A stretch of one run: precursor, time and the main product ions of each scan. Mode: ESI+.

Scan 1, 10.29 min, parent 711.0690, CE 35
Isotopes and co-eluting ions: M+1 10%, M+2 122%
393.050 [4] / 391.053 [6] / 340.047 [33] / 338.050 [92] / 336.053 [57] / 287.043 [20] / 285.046 [76] / 283.050 [54]
271.083 [3] / 232.044 [9] / 230.047 [6] / 218.828 [8] / 181.038 [7] / 179.040 [73] / 177.043 [100] / 90.061 [8]
88.064 [33] / 73.035 [5] / 71.038 [15]

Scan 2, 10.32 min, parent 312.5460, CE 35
260.107 [67] / 226.778 [92] / 216.226 [81] / 149.023 [73] / 91.055 [100] / 84.899 [76] / 84.090 [69] / 77.102 [64]

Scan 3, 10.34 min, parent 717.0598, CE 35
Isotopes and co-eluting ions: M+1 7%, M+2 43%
395.048 [5] / 393.050 [4] / 344.042 [15] / 342.067 [4] / 342.044 [59] / 340.047 [76] / 338.050 [29] / 291.038 [5]
289.041 [33] / 287.044 [74] / 285.047 [50] / 283.051 [7] / 234.041 [4] / 213.974 [37] / 183.034 [6] / 181.037 [57]
179.040 [100] / 177.043 [42] / 107.088 [4] / 105.091 [4] / 90.061 [24] / 88.064 [40] / 73.035 [12] / 71.038 [15]

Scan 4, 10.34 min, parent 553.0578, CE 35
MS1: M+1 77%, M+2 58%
550.169 [32] / 418.710 [31] / 392.804 [30] / 372.035 [29] / 340.048 [43] / 338.051 [70] / 285.047 [78] / 283.049 [34]
267.889 [32] / 179.040 [84] / 177.043 [100] / 116.059 [29] / 110.090 [30] / 102.015 [30] / 98.871 [26] / 88.064 [66]
73.035 [28] / 55.990 [29]

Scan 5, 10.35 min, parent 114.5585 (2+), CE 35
218.382 [14] / 218.370 [13] / 211.160 [6] / 207.846 [6] / 197.387 [5] / 187.904 [5] / 183.647 [6] / 182.459 [7]
158.510 [6] / 154.653 [5] / 133.249 [6] / 98.097 [11] / 97.085 [5] / 96.081 [11] / 86.061 [10] / 85.077 [12]
82.031 [6] / 72.293 [7] / 72.081 [100] / 70.836 [5] / 70.066 [10] / 69.070 [11] / 68.782 [5] / 66.570 [5]
66.563 [7] / 66.265 [5] / 64.763 [5] / 59.061 [6] / 58.066 [7] / 55.055 [7] / 54.436 [5] / 54.342 [6]
51.568 [5] / 51.142 [5]

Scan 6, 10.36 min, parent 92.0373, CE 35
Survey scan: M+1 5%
92.038 [16] / 80.585 [7] / 75.679 [7] / 72.395 [8] / 68.507 [7] / 65.027 [20] / 58.867 [8] / 52.019 [100]

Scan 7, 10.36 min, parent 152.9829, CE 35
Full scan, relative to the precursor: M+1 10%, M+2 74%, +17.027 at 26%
135.117 [71] / 125.884 [50] / 125.071 [100] / 122.035 [51] / 82.997 [58] / 64.978 [57]

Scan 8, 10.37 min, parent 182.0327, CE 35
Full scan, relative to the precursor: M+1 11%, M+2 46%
159.017 [26] / 141.006 [13] / 136.001 [100] / 117.991 [64] / 99.980 [5] / 58.954 [7]

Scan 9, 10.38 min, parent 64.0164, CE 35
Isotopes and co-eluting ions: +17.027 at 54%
64.038 [55] / 64.019 [100] / 63.986 [56]

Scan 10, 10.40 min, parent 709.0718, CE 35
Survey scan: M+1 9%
389.056 [3] / 338.050 [53] / 336.053 [65] / 301.998 [5] / 285.047 [41] / 283.050 [69] / 230.047 [7] / 179.040 [33]
177.043 [100] / 124.040 [3] / 90.061 [3] / 88.064 [36] / 71.038 [15]

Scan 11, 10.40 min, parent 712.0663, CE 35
663.455 [4] / 451.944 [4] / 444.057 [7] / 396.011 [4] / 393.050 [13] / 392.052 [4] / 391.053 [18] / 342.044 [9]
341.043 [7] / 340.047 [53] / 339.948 [4] / 339.046 [32] / 338.050 [90] / 337.049 [18] / 336.053 [37] / 288.041 [6]
287.044 [36] / 286.042 [17] / 285.047 [63] / 284.047 [15] / 283.049 [39] / 278.222 [4] / 232.044 [5] / 181.038 [13]
180.037 [5] / 179.040 [75] / 178.049 [4] / 178.040 [12] / 177.043 [100] / 105.090 [4] / 90.061 [12] / 89.061 [4]
88.064 [46] / 82.904 [4] / 73.035 [5] / 71.038 [27]

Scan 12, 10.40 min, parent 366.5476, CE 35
287.354 [79] / 271.039 [71] / 240.129 [68] / 214.089 [100] / 181.143 [69] / 179.041 [63] / 164.920 [76] / 139.903 [70]
136.930 [67] / 127.080 [68] / 117.069 [65] / 100.044 [81] / 88.064 [100]

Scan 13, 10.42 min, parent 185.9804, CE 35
168.101 [4] / 167.888 [6] / 163.012 [22] / 145.001 [13] / 141.183 [4] / 139.996 [100] / 121.985 [46] / 121.908 [5]
120.014 [5] / 116.107 [6] / 62.949 [7] / 51.983 [5] / 51.047 [4]

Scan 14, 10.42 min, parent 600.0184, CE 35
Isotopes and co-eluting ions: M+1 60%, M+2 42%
475.931 [27] / 458.401 [26] / 393.004 [27] / 301.179 [26] / 218.917 [100] / 204.085 [30] / 149.055 [35] / 57.978 [32]

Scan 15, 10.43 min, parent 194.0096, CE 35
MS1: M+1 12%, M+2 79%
162.203 [5] / 140.032 [4] / 135.044 [71] / 123.011 [29] / 114.896 [5] / 82.916 [4] / 72.081 [100] / 71.074 [7]
70.935 [4] / 69.048 [4] / 63.096 [5] / 58.066 [22]

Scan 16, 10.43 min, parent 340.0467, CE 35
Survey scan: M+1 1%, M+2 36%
301.022 [14] / 232.841 [13] / 181.037 [41] / 179.041 [100] / 177.043 [37] / 172.184 [12] / 126.835 [12] / 101.933 [12]
90.061 [32] / 88.064 [36] / 82.076 [13] / 75.906 [13] / 75.001 [14] / 71.038 [16] / 59.911 [13] / 57.898 [11]

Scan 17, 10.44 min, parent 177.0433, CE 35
153.976 [7] / 153.937 [4] / 149.023 [100] / 135.965 [5] / 121.029 [5] / 76.929 [13]

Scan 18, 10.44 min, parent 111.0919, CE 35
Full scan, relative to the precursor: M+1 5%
111.092 [100] / 70.066 [16]

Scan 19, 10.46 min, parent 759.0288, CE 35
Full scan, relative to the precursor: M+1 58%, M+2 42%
709.883 [92] / 276.207 [88] / 184.819 [100] / 172.049 [78] / 143.023 [96] / 111.004 [78] / 70.024 [96]

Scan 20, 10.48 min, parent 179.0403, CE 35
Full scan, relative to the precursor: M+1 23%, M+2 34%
133.022 [23] / 120.053 [15] / 117.055 [100] / 115.012 [28] / 97.001 [13] / 62.951 [17] / 55.055 [16]

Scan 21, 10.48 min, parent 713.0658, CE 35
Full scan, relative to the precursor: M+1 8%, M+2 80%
446.054 [3] / 444.056 [3] / 395.048 [4] / 393.050 [9] / 391.054 [6] / 342.044 [17] / 340.047 [81] / 338.050 [87]
336.053 [25] / 289.040 [6] / 287.044 [42] / 285.047 [83] / 283.050 [31] / 232.044 [6] / 230.047 [4] / 181.038 [21]
179.040 [100] / 177.043 [94] / 105.090 [7] / 90.061 [13] / 88.064 [40] / 73.035 [5] / 71.038 [20]

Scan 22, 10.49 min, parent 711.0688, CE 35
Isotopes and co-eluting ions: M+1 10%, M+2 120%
393.049 [5] / 391.053 [7] / 340.047 [24] / 338.050 [79] / 336.053 [46] / 287.044 [19] / 285.047 [72] / 283.050 [43]
232.044 [5] / 230.047 [6] / 181.038 [7] / 179.040 [69] / 177.043 [100] / 105.091 [4] / 90.061 [8] / 88.064 [41]
71.038 [14]

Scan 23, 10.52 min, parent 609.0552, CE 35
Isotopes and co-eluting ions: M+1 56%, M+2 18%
528.801 [12] / 512.017 [10] / 377.997 [9] / 342.044 [53] / 340.047 [72] / 338.049 [21] / 289.041 [19] / 287.044 [56]
285.047 [33] / 279.759 [11] / 252.006 [9] / 218.259 [41] / 181.038 [56] / 179.041 [100] / 177.044 [36] / 156.169 [9]
127.926 [8] / 103.847 [9] / 90.061 [27] / 88.064 [45] / 85.973 [9] / 73.035 [11] / 71.038 [27] / 65.892 [10]
62.971 [9]

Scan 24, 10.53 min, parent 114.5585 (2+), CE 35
222.326 [13] / 212.164 [6] / 203.216 [7] / 134.416 [7] / 105.951 [5] / 98.097 [15] / 96.081 [10] / 94.758 [5]
91.002 [5] / 86.403 [5] / 85.545 [6] / 85.282 [6] / 85.077 [13] / 83.329 [6] / 79.055 [12] / 75.374 [5]
72.313 [6] / 72.170 [6] / 72.081 [100] / 70.066 [8] / 69.071 [11] / 68.050 [6] / 66.772 [5] / 66.545 [7]
66.528 [5] / 66.484 [5] / 66.482 [7] / 63.909 [5] / 59.061 [6] / 58.066 [7] / 55.055 [8] / 52.544 [5]
51.066 [5]

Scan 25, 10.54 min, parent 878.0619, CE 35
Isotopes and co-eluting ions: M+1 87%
715.036 [47] / 642.952 [37] / 565.869 [49] / 555.055 [46] / 546.751 [44] / 545.625 [41] / 395.047 [43] / 355.282 [40]
342.044 [83] / 340.047 [100] / 338.050 [51] / 296.289 [36] / 287.044 [59] / 285.046 [41] / 213.978 [44] / 181.038 [62]
179.040 [86] / 177.043 [77] / 116.854 [41] / 82.947 [41] / 66.905 [55]

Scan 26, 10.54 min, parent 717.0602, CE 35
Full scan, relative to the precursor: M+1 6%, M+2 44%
448.051 [3] / 395.045 [5] / 344.041 [16] / 342.044 [60] / 342.021 [3] / 340.047 [70] / 338.050 [28] / 336.053 [3]
291.038 [6] / 289.041 [36] / 287.044 [78] / 285.047 [44] / 283.050 [7] / 234.040 [4] / 232.044 [6] / 183.035 [6]
181.037 [55] / 179.040 [100] / 177.043 [46] / 105.090 [3] / 90.061 [23] / 88.064 [35] / 73.035 [11] / 71.038 [13]

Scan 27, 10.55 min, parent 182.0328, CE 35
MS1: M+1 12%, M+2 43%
159.017 [21] / 141.006 [12] / 136.001 [100] / 117.991 [61] / 99.980 [6] / 58.954 [7]

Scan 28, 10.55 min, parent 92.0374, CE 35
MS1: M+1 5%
66.022 [8] / 65.027 [20] / 59.903 [6] / 52.019 [100] / 51.004 [6]

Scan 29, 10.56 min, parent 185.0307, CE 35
162.015 [22] / 161.832 [6] / 161.014 [9] / 143.003 [7] / 138.999 [100] / 137.998 [56] / 120.988 [54] / 119.988 [33]
102.978 [6] / 95.050 [22] / 78.999 [6] / 61.952 [15]

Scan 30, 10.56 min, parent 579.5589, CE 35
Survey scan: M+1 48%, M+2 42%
577.237 [92] / 435.356 [100] / 261.781 [87] / 240.852 [82] / 71.955 [86] / 58.069 [84]

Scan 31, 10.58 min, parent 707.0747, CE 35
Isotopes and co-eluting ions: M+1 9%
336.053 [100] / 283.050 [87] / 234.230 [3] / 230.047 [3] / 177.043 [96] / 88.064 [30] / 71.038 [11] / 63.933 [3]

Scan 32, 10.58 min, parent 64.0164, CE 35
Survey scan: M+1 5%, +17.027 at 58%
60.772 [100] / 55.751 [97]

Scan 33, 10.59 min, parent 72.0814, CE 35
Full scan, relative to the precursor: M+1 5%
72.081 [100] / 57.058 [6] / 55.055 [15]

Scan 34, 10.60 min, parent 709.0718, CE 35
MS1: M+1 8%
389.056 [4] / 338.050 [55] / 336.053 [60] / 285.047 [40] / 283.050 [70] / 232.043 [3] / 230.046 [6] / 219.219 [5]
179.041 [23] / 177.044 [100] / 105.090 [3] / 88.064 [34] / 71.038 [12]

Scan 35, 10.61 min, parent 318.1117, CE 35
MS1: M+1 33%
318.112 [21] / 313.107 [100] / 301.995 [16] / 295.097 [68] / 290.090 [48] / 272.081 [17] / 270.278 [12] / 254.033 [24]
248.044 [45] / 243.911 [11] / 165.165 [10] / 140.949 [10] / 79.043 [11] / 79.012 [11]

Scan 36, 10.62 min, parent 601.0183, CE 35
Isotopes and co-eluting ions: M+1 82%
598.223 [36] / 534.539 [38] / 511.059 [32] / 427.988 [34] / 400.965 [37] / 358.656 [36] / 336.054 [82] / 309.323 [37]
283.050 [93] / 229.993 [40] / 218.924 [81] / 182.970 [34] / 177.044 [100] / 156.087 [32] / 69.917 [44] / 66.006 [36]

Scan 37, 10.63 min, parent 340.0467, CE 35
181.037 [62] / 179.041 [100] / 177.043 [45] / 99.900 [19] / 90.061 [21] / 88.064 [41] / 78.948 [21] / 71.037 [21]
64.062 [20] / 64.024 [18]

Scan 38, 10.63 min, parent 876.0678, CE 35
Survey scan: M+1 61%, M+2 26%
793.915 [21] / 747.506 [25] / 610.331 [19] / 554.063 [23] / 417.699 [20] / 395.048 [29] / 393.463 [21] / 393.051 [26]
378.680 [25] / 377.080 [20] / 342.045 [51] / 340.047 [72] / 338.049 [100] / 322.007 [18] / 287.044 [58] / 285.047 [65]
271.130 [23] / 181.037 [39] / 179.041 [98] / 177.044 [56] / 126.925 [21] / 102.976 [19]

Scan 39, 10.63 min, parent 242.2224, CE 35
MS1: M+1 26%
242.223 [100] / 226.180 [33] / 218.987 [13] / 217.974 [7] / 213.999 [7] / 210.139 [8] / 195.989 [18] / 195.971 [11]
192.791 [9] / 180.175 [35] / 172.973 [14] / 172.117 [12] / 172.066 [8] / 138.127 [10] / 112.897 [8] / 50.981 [8]

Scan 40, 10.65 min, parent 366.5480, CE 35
292.309 [72] / 271.325 [72] / 203.795 [100] / 147.902 [72] / 127.017 [64] / 113.151 [61] / 64.069 [63]

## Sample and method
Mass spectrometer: Q Exactive
Method: HILIC positive mode DDA
Run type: blank
Project: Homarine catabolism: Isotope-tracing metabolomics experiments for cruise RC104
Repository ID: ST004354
